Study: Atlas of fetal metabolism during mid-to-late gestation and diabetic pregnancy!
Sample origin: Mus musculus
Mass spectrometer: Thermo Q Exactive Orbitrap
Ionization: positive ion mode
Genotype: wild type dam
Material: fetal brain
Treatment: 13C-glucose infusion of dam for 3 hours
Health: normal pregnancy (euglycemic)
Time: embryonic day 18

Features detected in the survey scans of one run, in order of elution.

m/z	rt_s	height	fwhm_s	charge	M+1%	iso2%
169.0969	219	9.1e3	19	-	-	-
245.1491	222	1.9e5	29	1	11	-
220.1088	222	1.6e5	48	-	-	-
220.1320	222	7.5e4	45	-	-	-
90.0555	222	6.8e4	45	-	-	-
182.0559	222	6.5e4	42	-	-	-
213.0520	222	6.3e4	32	-	-	-
220.1645	222	4.7e4	25	-	-	-
342.2015	222	4.2e4	202	-	-	-
220.1000	222	4.0e4	42	-	-	-
355.1717	222	3.4e4	25	-	-	-
427.1542	222	2.9e4	48	-	-	-
180.0864	222	2.9e4	45	-	-	-
139.0422	222	2.6e4	29	-	-	-
300.2891	222	2.4e4	35	-	-	-
135.0755	222	2.3e4	38	-	-	-
302.3047	222	2.0e4	45	-	-	-
122.0602	222	1.8e4	110	-	-	-
402.0679	222	1.4e4	16	-	-	-
330.2018	222	1.4e4	78	-	-	-
215.1638	222	1.3e4	19	-	-	-
235.1175	222	1.1e4	48	-	-	-
231.1240	222	1.1e4	36	-	-	-
129.0659	222	9.7e3	56	-	-	-
372.0769	222	8.7e3	25	-	-	-
71.0490	222	7.9e3	29	-	-	-
220.2054	225	1.9e5	48	1	10	-
146.0810	225	9.2e4	48	1	13	-
200.0917	225	8.2e4	44	-	-	-
245.0950	225	6.5e4	45	1	22	-
182.0479	225	5.6e4	48	-	-	-
276.1800	225	5.2e4	84	-	-	-
134.0721	225	3.7e4	22	-	-	-
255.1447	225	2.9e4	38	-	-	-
186.0759	225	2.9e4	41	-	-	-
137.0588	225	2.7e4	35	-	-	-
346.1604	225	2.0e4	45	-	-	-
276.1260	225	1.8e4	51	-	-	-
176.0704	225	1.6e4	19	-	-	-
136.1043	225	1.5e4	29	-	-	-
